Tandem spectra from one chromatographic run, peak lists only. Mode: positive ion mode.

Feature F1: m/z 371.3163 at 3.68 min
Dominant (> 50 %): m/z 129.0565, 371.3199
Intermediate (10–50 %): m/z 59.0612, 101.0593, 111.0419, 147.0643, 241.1734, 259.1899, 266.9873, 268.9767, 298.3134, 311.2907, 312.2964, 354.3467
Minor (≤ 10 %): m/z 111.0496, 268.2731, 354.3268, 355.1057

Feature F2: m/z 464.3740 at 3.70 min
Dominant (> 50 %): m/z 447.2868
Intermediate (10–50 %): m/z 74.0965, 165.0886, 181.0213
Minor (≤ 10 %): m/z 125.0007, 184.0721, 292.2969, 423.3244, 429.3589, 429.3804, 447.1155, 447.3432

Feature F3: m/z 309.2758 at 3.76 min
Dominant (> 50 %): m/z 309.2761
Minor (≤ 10 %): m/z 59.0632, 69.0712, 79.0528, 93.0668, 95.0854, 128.9575, 208.0954, 221.0098, 226.0637, 249.2391

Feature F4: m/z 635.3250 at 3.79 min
Dominant (> 50 %): m/z 635.3253
Intermediate (10–50 %): m/z 523.1988, 579.2667
Minor (≤ 10 %): m/z 163.1089, 219.1732, 223.0555, 241.1930, 271.2066, 279.1188, 335.1761, 361.0893, 361.1085, 411.0773, 467.1371

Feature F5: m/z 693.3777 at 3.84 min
Dominant (> 50 %): m/z 414.2697, 415.2721, 578.5192
Intermediate (10–50 %): m/z 301.1396, 302.1440, 303.1466, 413.2669
Minor (≤ 10 %): m/z 577.5077

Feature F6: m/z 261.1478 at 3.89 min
Dominant (> 50 %): m/z 98.9762
Intermediate (10–50 %): m/z 99.9773, 139.9996, 141.0046, 144.9260, 158.9928, 159.0276, 160.0127, 160.0341, 201.0547, 226.1986, 242.9380, 243.1481
Minor (≤ 10 %): m/z 54.9898, 88.1151, 159.9984, 184.0910

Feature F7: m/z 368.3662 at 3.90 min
Dominant (> 50 %): m/z 88.1123, 368.3621
Intermediate (10–50 %): m/z 59.0620, 89.1160, 266.9870, 267.1577, 309.2678, 323.3023, 351.2873, 351.3286
Minor (≤ 10 %): m/z 81.0723, 90.0936, 90.1234, 95.0855, 101.0597, 102.0971, 159.1123

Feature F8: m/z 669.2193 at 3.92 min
Dominant (> 50 %): m/z 669.2195
Intermediate (10–50 %): m/z 59.0614
Minor (≤ 10 %): m/z 279.0786, 279.0974, 279.1163, 391.3214, 549.0070, 580.9041, 608.9523, 652.3637

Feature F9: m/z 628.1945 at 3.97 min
Dominant (> 50 %): m/z 355.0682, 371.1010, 628.1914
Intermediate (10–50 %): m/z 223.0619, 266.9980, 281.0499, 341.0170, 429.0895, 445.1190
Minor (≤ 10 %): m/z 207.0310, 297.0820, 593.1578, 611.1674

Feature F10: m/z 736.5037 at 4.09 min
Dominant (> 50 %): m/z 736.5005
Intermediate (10–50 %): m/z 551.4667
Minor (≤ 10 %): m/z 59.0659, 167.0483, 184.0685, 184.0807, 329.0146, 413.2633, 458.4047, 551.5019, 621.5585, 674.1785, 676.3489, 692.3509, 718.4573, 718.5497, 719.4089, 719.5081

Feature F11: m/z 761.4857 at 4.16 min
Dominant (> 50 %): m/z 219.1735, 761.4859
Minor (≤ 10 %): m/z 179.1057, 184.0717, 688.3990, 744.4605

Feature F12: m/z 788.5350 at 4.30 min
Dominant (> 50 %): m/z 788.5359
Intermediate (10–50 %): m/z 184.0730, 603.5363
Minor (≤ 10 %): m/z 59.0619, 397.2948

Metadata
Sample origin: Mus musculus
Time: 24 weeks of age
Material: sciatic nerve
Treatment: high-fat diet, diet reversed to control
Strain: C57BL/6
Data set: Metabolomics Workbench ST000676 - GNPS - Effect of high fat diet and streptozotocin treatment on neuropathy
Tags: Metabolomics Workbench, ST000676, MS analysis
